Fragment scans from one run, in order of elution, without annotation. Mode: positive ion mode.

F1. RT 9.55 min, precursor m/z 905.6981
449.3346,4;
555.4760,10;
579.5331,4;
601.5123,5;
664.6245,3;
699.4916,22;
699.5953,2;
883.7192,6;
900.7447,35;
905.6976,100

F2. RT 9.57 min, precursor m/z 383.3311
149.0222,3;
279.0920,3;
300.1939,2;
301.1415,74;
363.3110,3;
365.3246,2;
366.0956,2;
366.2640,24;
380.2790,28;
383.3311,100

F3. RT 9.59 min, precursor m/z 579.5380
301.1413,100;
383.3321,5;
425.3114,4;
442.3389,4;
579.5339,19

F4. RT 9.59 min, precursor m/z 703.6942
301.1410,100;
579.2924,13;
579.5329,25;
668.6629,5;
703.6973,3

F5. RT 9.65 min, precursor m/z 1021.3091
59.0635,3;
239.0956,3;
299.0620,8;
355.0692,7;
429.0882,11;
503.1064,9;
980.2767,100;
980.5983,8;
980.8149,4;
1021.3055,45

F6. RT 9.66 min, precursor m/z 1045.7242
717.4829,2;
980.2740,11;
980.5994,1;
1021.2980,11;
1021.7297,19;
1042.3870,1;
1045.7257,100

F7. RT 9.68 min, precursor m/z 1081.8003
1021.3011,2;
1021.7228,6;
1022.7598,3;
1045.7225,100;
1061.7023,46;
1061.8583,29;
1081.8141,86

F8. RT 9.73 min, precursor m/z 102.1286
57.0723,2;
58.0680,8;
60.0477,56;
60.0838,16;
72.0816,1;
74.0980,4;
102.1287,100

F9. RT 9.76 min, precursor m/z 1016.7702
495.4387,4;
621.4850,14;
623.5036,8;
655.5652,4;
740.6765,11;
840.6172,13;
840.6954,5;
841.1605,9;
966.7488,100;
1016.7805,15

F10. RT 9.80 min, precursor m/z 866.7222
301.1420,100;
313.2727,3;
521.4558,14;
551.5032,4;
579.2933,17;
579.5353,29;
593.4592,4;
623.5006,9;
806.5945,4;
866.7173,88

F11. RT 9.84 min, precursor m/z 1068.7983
695.5056,5;
723.5316,15;
942.7533,10;
1023.7408,50;
1023.9100,1;
1051.7766,3;
1068.7996,100

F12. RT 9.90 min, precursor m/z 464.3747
59.0612,8;
74.0981,100;
88.1140,9;
139.9688,4;
139.9817,4;
158.0194,3;
181.0328,5;
181.1359,5;
198.9921,16;
464.3732,16

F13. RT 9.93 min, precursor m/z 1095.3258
355.0701,3;
973.7269,100;
1054.3007,25;
1054.6854,2;
1054.8258,4;
1095.3257,11

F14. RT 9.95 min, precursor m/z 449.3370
59.0632,30;
121.0288,3;
149.0239,100;
167.0343,6;
279.1586,4;
391.2834,19;
449.3401,12

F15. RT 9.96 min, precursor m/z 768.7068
184.0727,35;
391.2851,4;
449.3369,6;
478.3870,32;
492.4063,11;
495.4368,15;
509.4564,5;
523.4719,14;
734.5670,100;
768.6957,44

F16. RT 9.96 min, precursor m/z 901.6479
184.0730,11;
478.3894,28;
492.4002,9;
495.4419,31;
509.4564,10;
523.4737,33;
551.4958,11;
734.5671,100;
768.5497,12;
768.7043,78

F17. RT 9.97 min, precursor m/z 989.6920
901.7153,23;
950.7306,100;
989.7006,32

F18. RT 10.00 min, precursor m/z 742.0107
149.0234,34;
205.9851,4;
261.1275,4;
576.8450,2;
577.8549,22;
627.5328,9;
659.9329,13;
725.5014,2;
725.5289,2;
742.0077,100

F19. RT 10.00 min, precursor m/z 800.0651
149.0218,4;
577.8525,25;
627.5310,13;
659.9330,12;
725.5240,3;
741.7186,6;
742.0103,100;
742.5471,10;
742.5873,2;
800.0618,10

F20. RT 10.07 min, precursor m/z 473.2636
59.0632,42;
83.0616,1;
88.1133,2;
298.1016,2;
301.1384,2;
331.2146,1;
413.2667,5;
413.2896,2;
456.3301,2;
473.2620,100

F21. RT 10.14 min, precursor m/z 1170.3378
355.0704,5;
429.0891,6;
820.7446,3;
825.6953,16;
892.2576,5;
1111.3016,2;
1128.3184,100;
1128.7019,5;
1128.8704,7;
1170.3411,68

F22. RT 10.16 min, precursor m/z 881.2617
573.4890,9;
575.5027,48;
577.5178,4;
599.5028,30;
601.5194,5;
846.7533,6;
851.7080,9;
855.7385,13;
872.7696,100;
881.2629,28

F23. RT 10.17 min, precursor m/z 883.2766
575.5038,14;
578.8126,23;
579.8195,22;
580.8283,13;
599.5047,9;
610.8718,11;
611.8787,10;
872.7688,46;
881.2610,39;
883.2759,100

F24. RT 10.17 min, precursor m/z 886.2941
578.8152,4;
579.8221,5;
580.8274,7;
581.8342,46;
582.8354,4;
613.8911,23;
872.7703,5;
881.2632,4;
883.2758,23;
886.2930,100

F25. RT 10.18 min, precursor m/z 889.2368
580.8290,4;
581.8351,50;
582.8384,5;
612.8831,3;
613.8879,30;
883.2784,7;
886.2958,100;
886.7654,2;
889.2367,39

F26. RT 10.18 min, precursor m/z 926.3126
580.8296,3;
581.8342,34;
582.8372,6;
583.8412,2;
613.8938,20;
883.2755,7;
886.2914,99;
889.2361,100;
889.7311,11;
926.3215,11

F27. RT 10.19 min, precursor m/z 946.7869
581.8365,17;
601.5182,8;
613.8892,10;
623.5093,4;
886.2914,53;
889.2381,57;
889.7299,7;
926.3113,17;
926.7975,22;
946.7780,100

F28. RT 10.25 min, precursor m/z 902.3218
596.8546,4;
597.8628,47;
598.8672,4;
612.8850,2;
613.8912,25;
614.8959,2;
834.5994,4;
834.7586,2;
902.3221,100

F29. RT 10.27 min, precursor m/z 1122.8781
651.5350,5;
927.7361,61;
996.5964,2;
996.7904,37;
996.9593,1;
1061.8269,7;
1090.8540,9;
1104.8715,2;
1122.8844,100

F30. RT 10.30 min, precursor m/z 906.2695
313.2663,3;
551.5009,15;
577.5194,23;
599.5023,6;
625.5198,23;
881.7619,10;
898.7880,100;
899.3012,3;
906.2749,36

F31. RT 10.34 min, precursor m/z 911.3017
575.5016,12;
577.5186,10;
601.5198,10;
606.8469,16;
607.8540,18;
608.8605,16;
609.8661,13;
610.8729,11;
874.7861,29;
911.3081,100

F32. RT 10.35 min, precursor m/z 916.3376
609.9283,2;
610.8736,21;
611.8779,92;
612.8840,90;
613.8901,56;
614.8961,10;
911.3129,2;
913.4166,4;
916.3381,100

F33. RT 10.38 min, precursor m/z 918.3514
611.9135,8;
612.8842,39;
613.8903,100;
614.8974,44;
615.3303,4;
615.5243,8;
615.7020,4;
615.8954,10;
915.4224,6;
918.3483,69

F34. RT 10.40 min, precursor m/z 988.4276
88.1136,10;
89.0718,1;
612.8827,1;
922.2941,8;
957.3666,31;
957.7894,1;
988.4246,100

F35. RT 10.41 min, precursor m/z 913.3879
605.8424,6;
606.8503,7;
607.8521,14;
608.8589,89;
609.8660,100;
610.8713,83;
611.8769,58;
612.8848,62;
613.8901,15;
909.2970,39

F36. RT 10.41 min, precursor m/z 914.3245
607.8527,1;
608.8605,10;
609.8654,42;
610.8713,44;
611.8779,33;
612.8840,20;
613.8898,9;
614.8929,1;
911.4047,1;
914.3228,100

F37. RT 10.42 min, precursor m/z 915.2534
608.8596,2;
609.8666,24;
610.8708,100;
611.8768,97;
612.8827,63;
613.8893,27;
614.8948,4;
912.4041,4

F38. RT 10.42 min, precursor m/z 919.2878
610.8735,11;
611.8799,13;
612.8859,17;
613.8890,77;
614.8926,100;
615.9008,14;
915.3343,12;
916.4197,4

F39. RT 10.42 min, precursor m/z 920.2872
612.8837,4;
613.8903,45;
614.8943,100;
615.8964,61;
616.8978,4

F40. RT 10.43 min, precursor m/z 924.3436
293.2272,3;
311.2368,7;
579.5328,100;
613.8934,5;
623.5028,24;
634.8638,7;
635.8618,4;
651.5308,20;
907.7709,18;
921.3494,3

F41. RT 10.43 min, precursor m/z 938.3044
579.5342,34;
623.5012,9;
651.5309,7;
907.7809,3;
923.3114,3;
924.3116,100;
924.8033,37

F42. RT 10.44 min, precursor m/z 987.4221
88.1129,4;
579.5339,4;
924.3085,28;
924.7994,10;
929.7534,7;
938.2740,22;
959.3783,100;
987.4203,33

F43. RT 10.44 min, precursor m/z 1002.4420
920.2953,5;
924.3093,24;
924.8058,11;
929.7546,27;
938.2714,22;
959.3806,100;
987.4171,71;
987.7310,45;
987.8770,2;
1002.4296,17

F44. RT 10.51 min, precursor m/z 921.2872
579.5394,4;
900.8041,17;
905.7588,100;
921.2979,10

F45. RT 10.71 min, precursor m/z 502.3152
88.1135,100;
133.0847,22;
247.2038,15;
291.2301,32;
359.2161,9;
361.2755,12;
485.2821,11;
485.3185,11;
485.3578,50;
500.7190,11

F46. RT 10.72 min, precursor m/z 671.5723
303.2278,7;
359.2041,5;
485.3344,4;
485.3533,3;
502.2486,4;
502.3171,20;
502.3765,13;
502.4228,4;
502.5319,2;
671.5721,100

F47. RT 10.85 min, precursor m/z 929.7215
603.5226,2;
871.7705,21;
873.7798,63;
874.7824,100;
929.7330,40

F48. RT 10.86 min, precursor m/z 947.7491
579.5350,11;
871.7717,11;
873.7841,4;
874.7838,8;
929.7310,10;
937.8016,6;
937.8889,100;
947.7570,39

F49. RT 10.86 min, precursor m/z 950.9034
102.1287,11;
579.5368,21;
871.7693,9;
873.7772,3;
874.7905,6;
929.7358,8;
937.8860,100;
947.7580,82;
947.9209,3;
950.9045,65

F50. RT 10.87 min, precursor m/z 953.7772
579.5315,7;
871.7714,100;
929.7290,3;
937.8793,37;
947.7505,32;
950.7495,8;
950.9121,42;
953.7766,83

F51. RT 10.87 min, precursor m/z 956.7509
655.5634,2;
871.7730,100;
874.7787,3;
937.8913,7;
947.7610,6;
950.9124,9;
953.7753,41;
956.7480,51

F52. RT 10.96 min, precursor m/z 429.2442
147.1179,5;
161.1305,5;
165.0906,9;
205.9884,4;
243.2092,5;
259.2466,4;
301.1467,8;
369.2190,9;
369.2683,9;
369.3530,100

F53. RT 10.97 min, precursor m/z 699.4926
165.0902,1;
369.2415,1;
369.3521,14;
429.1301,2;
429.2354,14;
429.3183,3;
429.3720,10;
579.5355,18;
601.5175,23;
699.4917,100

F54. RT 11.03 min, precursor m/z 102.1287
57.0724,2;
58.0680,8;
60.0474,43;
60.0837,18;
72.0829,1;
74.0987,5;
102.1284,100

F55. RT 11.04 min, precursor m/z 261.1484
119.0298,66;
140.0050,72;
141.0019,84;
158.0067,63;
160.0456,85;
177.0430,94;
195.0145,56;
200.9403,100;
201.0662,67;
243.1712,63

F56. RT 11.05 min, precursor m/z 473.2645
59.0633,32;
175.1308,11;
261.1331,20;
261.2564,16;
367.2653,11;
367.2915,10;
395.2636,67;
412.2909,100;
412.4072,13;
473.2647,69

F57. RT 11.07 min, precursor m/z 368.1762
88.1135,100;
89.1166,46;
90.1181,6;
101.0596,8;
161.1349,5;
199.9617,5;
201.1208,3;
243.1226,3;
243.2105,20;
351.2419,16

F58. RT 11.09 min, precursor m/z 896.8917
293.2448,3;
371.3588,19;
579.5352,4;
580.5396,14;
581.5389,19;
607.5681,8;
608.5709,29;
609.5714,36;
661.5895,100

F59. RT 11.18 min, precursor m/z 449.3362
59.0634,100;
149.0256,3;
303.1476,43;
303.3097,2;
449.3383,68

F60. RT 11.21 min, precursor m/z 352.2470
59.0609,3;
74.0984,100;
352.2431,23

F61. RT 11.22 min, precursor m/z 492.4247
60.0828,2;
102.1288,100;
301.1410,2;
302.1461,16;
352.2481,4;
352.3587,10;
367.2676,16;
384.2971,4;
384.3360,24

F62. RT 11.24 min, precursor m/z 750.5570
88.1132,3;
301.1418,100;
579.2916,17;
579.5355,13;
750.5538,43

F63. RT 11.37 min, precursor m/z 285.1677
142.0864,4;
173.0426,32;
183.0127,6;
199.0248,19;
201.1226,5;
226.9962,51;
229.1033,11;
247.1147,5;
267.1934,4;
285.1671,100

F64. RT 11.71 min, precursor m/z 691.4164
301.1407,37;
413.2659,100;
691.4141,26

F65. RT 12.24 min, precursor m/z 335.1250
59.0619,1;
88.1135,2;
149.0227,11;
162.9342,1;
205.0944,2;
252.1275,1;
252.1408,1;
252.1722,1;
290.9029,2;
335.1252,100

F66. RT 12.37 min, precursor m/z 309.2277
59.0532,7;
128.9547,3;
175.1315,3;
223.8848,3;
226.1546,4;
226.9960,41;
249.9547,3;
277.2180,5;
291.9688,6;
309.2245,100

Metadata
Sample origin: Mus musculus
This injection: method: QTOF positive mode; sex: male; material: retinal tissue; time: 1 year old; genotype: ABCA1/ABCG1 double knockout, RPE specific (Tyrosinase Cre)
Data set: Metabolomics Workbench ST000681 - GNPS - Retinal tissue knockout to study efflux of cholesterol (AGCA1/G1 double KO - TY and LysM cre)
